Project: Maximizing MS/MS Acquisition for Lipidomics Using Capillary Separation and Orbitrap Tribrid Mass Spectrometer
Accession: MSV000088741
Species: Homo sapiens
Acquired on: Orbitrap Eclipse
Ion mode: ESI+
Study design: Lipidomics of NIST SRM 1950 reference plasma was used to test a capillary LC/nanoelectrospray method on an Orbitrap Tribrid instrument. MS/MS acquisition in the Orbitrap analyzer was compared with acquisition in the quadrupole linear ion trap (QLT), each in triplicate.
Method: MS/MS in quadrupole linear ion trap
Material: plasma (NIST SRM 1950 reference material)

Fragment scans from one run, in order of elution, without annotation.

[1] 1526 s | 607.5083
66.9941, 32
69.0470, 65
70.9990, 13
79.0581, 28
81.0820, 49
83.0691, 31
90.9820, 19
93.0421, 44
95.0900, 48
97.0701, 53
105.0640, 14
107.1090, 23
109.1291, 29
111.0601, 15
121.0730, 40
135.0780, 24
279.2590, 100
280.2770, 82

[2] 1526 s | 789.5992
71.0231, 5
86.0891, 19
146.9561, 37
184.0891, 44
185.0271, 14
186.0840, 18
187.1730, 6
279.2580, 5
280.2411, 6
584.5161, 8
605.4901, 7
606.5850, 43
729.5291, 9
730.5590, 100
731.1450, 5

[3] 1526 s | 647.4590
184.0500, 9
202.1491, 5
295.1120, 6
386.2990, 7
480.1480, 4
535.4120, 5
536.1921, 23
536.5410, 10
591.2601, 11
591.6340, 6
592.3961, 100
630.2850, 5

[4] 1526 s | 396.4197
57.0830, 32
69.0350, 11
71.0200, 19
81.0750, 9
85.0420, 30
95.0571, 14
97.0740, 31
109.0251, 10
112.9830, 10
119.0710, 10
141.9470, 10
203.0481, 8
267.7320, 8
354.7040, 35
356.3410, 11
356.8510, 100
370.6821, 86
371.1850, 15

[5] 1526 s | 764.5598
85.1040, 5
120.9881, 18
163.9800, 46
183.9731, 64
184.9590, 7
194.9990, 5
286.2931, 6
287.2600, 26
288.3350, 20
582.4481, 6
602.6230, 34
623.8051, 5
624.5200, 100
624.9470, 8
706.3220, 18
706.7190, 14
722.5710, 11
748.3090, 8

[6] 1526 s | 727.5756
86.0350, 12
146.9320, 6
184.1080, 100
185.0601, 5
264.2021, 4
265.2910, 12
544.4171, 14
544.7661, 14
668.5040, 31
727.5760, 10

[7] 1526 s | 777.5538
73.0070, 9
86.0571, 22
146.8810, 56
184.0930, 47
185.0740, 15
186.0661, 13
355.0201, 19
356.1380, 26
357.0370, 23
357.9561, 9
361.0830, 10
387.4120, 9
571.5571, 10
572.5580, 40
592.6260, 11
593.4871, 22
594.5101, 100
718.5781, 51

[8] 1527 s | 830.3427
86.0651, 13
146.9171, 14
184.1111, 100
355.1290, 5
627.5810, 9
649.5411, 43
773.6470, 16

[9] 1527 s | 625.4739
67.0020, 16
69.0731, 16
79.0660, 13
81.0480, 23
83.0291, 18
91.0360, 17
93.0311, 14
95.1330, 33
109.0830, 14
119.0860, 15
121.0720, 17
135.1281, 13
148.9860, 13
203.1640, 15
225.1001, 16
239.1130, 23
339.3560, 100
569.4460, 32

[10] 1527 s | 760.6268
86.1031, 6
184.0980, 100
185.0390, 38
186.0661, 28

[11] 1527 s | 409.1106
57.0480, 5
68.9700, 4
83.0670, 7
110.9790, 8
123.1151, 7
167.0071, 5
228.8840, 100
271.0090, 91
306.2020, 5
353.2650, 5
375.2770, 4
391.4331, 8

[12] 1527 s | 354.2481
56.9560, 44
58.9750, 59
69.0760, 12
71.9850, 13
80.9550, 11
87.0270, 100
97.0030, 22
101.0290, 17
103.0771, 52
119.1050, 12
122.9430, 13
137.0591, 17
159.1720, 17
298.2000, 12
309.3700, 13
319.2220, 27
336.1931, 25
337.1971, 20

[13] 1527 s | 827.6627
86.0851, 9
146.8780, 7
184.0630, 100
185.0181, 14
623.5110, 5
645.5460, 35
769.4711, 9

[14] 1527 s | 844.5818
146.9430, 14
184.1000, 100
264.2111, 8
639.5471, 8
661.6050, 45
785.5820, 11

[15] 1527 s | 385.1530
73.0191, 23
91.0310, 17
149.0170, 26
150.9740, 11
166.9500, 19
221.1240, 23
222.0680, 12
223.0590, 25
225.1651, 65
226.0810, 28
227.0090, 100
228.9660, 13
239.0410, 21
240.1771, 15
241.0690, 54
299.1980, 23
301.0100, 28
331.2071, 12

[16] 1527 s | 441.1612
56.9711, 5
69.0960, 7
81.0600, 4
95.1230, 6
99.1010, 100
121.0930, 7
159.1480, 16
181.0001, 5
247.1311, 5
265.3230, 9
341.3391, 5
352.1120, 36
356.4301, 6
356.9651, 7
381.3450, 23
385.1220, 5

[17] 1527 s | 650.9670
223.0240, 26
299.0961, 26
354.9651, 34
355.4230, 24
357.8420, 13
385.7830, 23
426.3521, 13
427.6690, 14
469.8010, 62
484.7500, 25
511.9800, 61
525.2531, 20
526.7910, 43
554.0170, 100
581.2391, 32
585.9140, 18
637.2940, 16
637.6280, 28

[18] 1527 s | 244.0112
54.9130, 100
72.9761, 38
102.0930, 4
112.0090, 9
114.0790, 5
130.0810, 7
131.9221, 5
159.9181, 35
188.0680, 8
198.2060, 5
215.9520, 13
226.0260, 8

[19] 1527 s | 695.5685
86.0310, 6
184.0491, 100
185.0390, 49
186.0730, 30
187.0530, 5
639.5161, 4

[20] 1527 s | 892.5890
79.0900, 23
86.0000, 26
104.0640, 29
184.0020, 100
272.1651, 18
292.0490, 15
386.9651, 14
514.3170, 15
528.4551, 23
532.3350, 17
562.0931, 15
602.5960, 18
624.6490, 41
630.3240, 18
632.5790, 31
709.4770, 15
748.4691, 41
807.6020, 37

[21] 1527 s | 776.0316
86.0020, 24
146.9830, 64
184.0860, 50
285.9340, 24
299.0460, 24
355.9821, 87
357.1120, 60
358.0580, 55
359.1630, 27
469.7900, 24
511.9080, 45
515.8690, 30
543.9260, 25
571.6560, 32
579.9800, 31
593.5070, 100
717.0311, 21
717.5630, 42

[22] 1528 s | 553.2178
86.0650, 13
166.8950, 16
221.0361, 31
223.0540, 24
224.0481, 17
225.0390, 15
238.9260, 37
240.0690, 24
241.1541, 19
242.0371, 14
296.1681, 13
298.0630, 12
356.3140, 13
356.7940, 26
384.7580, 100
426.8560, 41
468.8960, 23
510.8481, 18

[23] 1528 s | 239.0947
45.9100, 11
56.9080, 18
70.9921, 13
73.0361, 45
82.9580, 15
89.1120, 11
91.0591, 12
97.0980, 16
98.9700, 12
124.1410, 13
149.1161, 15
158.0820, 42
160.9470, 16
180.0950, 24
193.8720, 13
195.1850, 11
221.8120, 17
222.1390, 100

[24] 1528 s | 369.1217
71.0161, 22
73.0051, 42
91.0400, 99
92.0270, 30
101.0301, 37
110.9560, 66
128.9960, 66
130.1241, 27
147.0670, 41
147.9601, 23
148.9561, 32
167.0511, 20
285.0430, 68
286.0050, 100
299.9540, 21
302.0580, 35
356.1150, 57
357.7541, 41

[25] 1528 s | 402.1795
56.9600, 49
71.0161, 100
80.9070, 24
85.0870, 41
95.0970, 27
113.0560, 23
149.0150, 55
202.1961, 27
222.0540, 36
223.0750, 24
224.0630, 26
224.9661, 25
225.8790, 31
227.0250, 37
228.0560, 77
240.1480, 26
298.0530, 57
302.0630, 55

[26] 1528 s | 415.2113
56.9931, 18
71.0331, 18
73.1040, 23
85.0690, 13
90.8880, 11
119.1130, 100
120.0750, 65
121.0590, 13
123.0020, 18
134.9840, 12
148.9630, 17
198.9760, 24
203.1041, 13
305.1920, 19
347.0290, 56
361.1821, 93
389.2251, 11
399.2321, 17

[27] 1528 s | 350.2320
57.0150, 31
71.0100, 42
99.0070, 68
104.9341, 21
117.0860, 46
133.0940, 72
147.1390, 41
147.9540, 27
150.9551, 21
161.0791, 26
163.9670, 32
171.0840, 100
201.9950, 25
209.1351, 44
252.0981, 32
294.0480, 62
331.9071, 21
333.0370, 29

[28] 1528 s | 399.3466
56.9751, 77
81.0070, 24
83.0250, 43
88.1040, 76
101.0290, 41
110.9740, 54
129.0810, 38
165.1721, 27
199.0190, 100
200.0870, 27
267.1290, 72
277.0700, 30
295.1250, 45
311.2211, 29
356.6760, 80
357.1041, 29
358.8360, 28
372.7610, 56

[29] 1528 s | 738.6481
86.0451, 5
184.0571, 100
185.0520, 29
185.9931, 9
313.2820, 10
557.5530, 12
599.5450, 27
681.5320, 11

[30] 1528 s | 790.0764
69.0731, 5
95.0201, 5
146.9650, 5
184.0780, 100
185.0710, 4
268.2111, 4
296.1920, 4
312.3860, 5
328.3531, 4
363.0700, 7
388.8140, 9
389.2270, 12
459.0620, 6
476.9651, 7
494.8760, 27
495.2961, 22
649.5880, 7
731.6860, 7

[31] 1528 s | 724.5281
86.1110, 8
146.9480, 7
184.1190, 5
361.1880, 4
362.2290, 8
542.4540, 100
666.5630, 65

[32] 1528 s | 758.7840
87.0350, 20
125.8380, 8
183.8570, 100
496.4050, 5

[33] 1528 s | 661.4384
314.3210, 12
315.3221, 28
549.2930, 23
605.0220, 5
605.4070, 100
606.0421, 7
661.4340, 96

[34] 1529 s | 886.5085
86.0760, 10
184.0771, 100
241.9990, 7
286.1210, 10
478.4030, 15
528.3550, 16

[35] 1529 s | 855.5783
86.0240, 22
146.9690, 14
184.0441, 88
185.0150, 9
285.9550, 5
464.2550, 6
511.3380, 9
651.5641, 8
673.5831, 100
797.5931, 25

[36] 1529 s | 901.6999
85.9520, 22
95.1121, 26
118.9980, 23
175.1571, 19
184.1711, 100
185.0640, 21
235.0520, 26
238.9840, 18
268.2130, 22
300.7430, 36
325.1831, 23
493.7230, 25
506.2910, 26
525.5330, 18
526.3280, 19
528.4410, 23
532.1570, 25
693.1230, 27

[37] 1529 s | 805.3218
86.1221, 12
147.0150, 16
184.0941, 100
601.5780, 11
623.6280, 58
747.5510, 23

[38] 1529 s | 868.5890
86.0570, 10
184.1021, 100
268.0311, 8
591.5400, 13
822.5510, 4

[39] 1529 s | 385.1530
71.0970, 21
73.0150, 16
90.9820, 44
101.0990, 29
111.0751, 89
129.0231, 95
147.0440, 100
148.9901, 16
166.9151, 13
222.0021, 15
223.1320, 19
226.1630, 16
227.0110, 26
227.9681, 29
241.9820, 19
285.1360, 16
301.8870, 13
355.0650, 20

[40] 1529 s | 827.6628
85.9950, 10
146.9600, 5
184.0611, 100
185.0280, 10
645.5290, 7
646.5861, 47
770.4830, 6
770.7850, 6

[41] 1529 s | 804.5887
86.0510, 6
147.0121, 4
184.0851, 100
185.1051, 24
620.5840, 28
744.6080, 4

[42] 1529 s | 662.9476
133.0071, 18
183.8000, 13
228.1660, 17
393.8020, 14
414.7350, 19
415.8951, 40
430.8311, 47
457.7271, 26
472.4380, 44
472.7910, 18
498.9350, 13
499.8460, 47
513.9980, 31
514.7910, 50
528.8410, 17
529.7390, 19
541.9940, 100
623.8770, 28

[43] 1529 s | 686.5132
72.9131, 19
104.1280, 8
184.1170, 54
225.0220, 9
283.0150, 8
299.0610, 8
323.2480, 7
337.2971, 16
350.2440, 8
356.0240, 9
357.1530, 9
358.9660, 19
360.9880, 13
403.0750, 10
430.1341, 9
431.1460, 26
497.6690, 8
571.5870, 100

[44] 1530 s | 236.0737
56.9380, 37
57.9860, 10
58.9660, 7
77.0850, 8
95.0601, 46
101.0281, 4
101.9940, 10
104.0660, 14
104.9400, 8
133.1250, 5
135.1111, 4
140.9790, 58
159.0020, 4
179.0750, 11
180.1230, 28
219.0560, 100

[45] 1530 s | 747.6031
146.9660, 6
184.0311, 100
185.0090, 15
286.2510, 12
287.2510, 20
623.5391, 15
747.5950, 7

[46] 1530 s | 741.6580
86.0711, 8
184.0390, 100
184.9980, 28
186.0080, 22
313.2860, 13
314.2630, 15
558.4390, 9
569.5730, 5
600.4811, 43
601.0731, 4
682.5480, 16

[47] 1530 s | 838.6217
86.0650, 7
184.0441, 100
185.0211, 27
186.0170, 13

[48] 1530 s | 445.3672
56.9710, 9
71.0510, 18
72.9150, 24
91.0491, 20
139.0571, 16
140.0950, 7
149.1250, 18
167.0681, 21
185.0701, 25
186.1480, 14
203.0240, 98
203.9850, 63
222.9800, 8
224.9360, 9
325.0180, 10
341.0320, 15
342.8920, 6
358.9960, 100

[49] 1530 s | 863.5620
95.0390, 10
184.1050, 100
185.0520, 25
186.0610, 9
264.3060, 15
265.3170, 12
502.4610, 6
521.6141, 8
603.5820, 53
863.5740, 6

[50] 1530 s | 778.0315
146.8951, 59
184.0661, 100
357.0450, 35
359.1461, 32
360.9970, 30
386.6750, 31
428.6990, 27
470.9110, 44
512.8580, 34
516.8251, 55
544.7770, 39
570.6360, 31
592.6771, 27
594.4860, 80
594.8820, 27
597.3470, 72
608.0240, 29
718.3101, 33

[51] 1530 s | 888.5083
86.0120, 17
95.0860, 8
97.1001, 8
184.1190, 100
185.0600, 20
185.8540, 5
267.0520, 5
284.2530, 12
286.9241, 5
341.2100, 7
342.2970, 6
478.3090, 13
479.6530, 7
528.3430, 13
529.3651, 7
628.4120, 5
628.8141, 12
842.6030, 9

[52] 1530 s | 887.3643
86.0520, 12
95.0920, 4
184.1071, 100
185.0600, 9
286.9831, 5
341.3450, 9
478.3321, 5
479.2211, 5
502.3061, 5
528.3550, 8
529.4531, 6
627.6540, 10
841.4991, 5

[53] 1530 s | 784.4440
125.8290, 17
183.8470, 100
496.3950, 8
528.4280, 4

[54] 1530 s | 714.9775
184.1850, 35
355.8750, 36
383.8611, 50
398.7171, 16
424.8390, 17
425.7940, 52
440.7690, 31
466.9191, 29
467.7790, 100
482.7610, 37
509.9350, 87
513.8560, 41
540.7861, 20
541.8810, 34
577.7080, 24
578.0620, 52
590.9890, 31
605.0350, 22

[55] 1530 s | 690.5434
86.0751, 6
184.1080, 100
185.1050, 18
186.0060, 4
550.4890, 10

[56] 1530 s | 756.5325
86.0951, 4
184.0500, 100
185.0201, 21
186.0750, 11
314.3760, 4
315.3250, 7

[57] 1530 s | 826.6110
83.0310, 4
86.0110, 8
184.0701, 100
185.1191, 11
478.2220, 4
502.3290, 8
643.6390, 6

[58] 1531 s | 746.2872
146.9910, 8
184.0641, 100
185.0421, 15
286.2740, 32
287.2671, 50
623.5701, 14

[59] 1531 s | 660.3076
314.3260, 42
315.3210, 100
408.0170, 4
549.3260, 16
605.4700, 72

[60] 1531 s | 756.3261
184.0600, 100
185.0730, 20
186.1140, 15
571.5840, 5
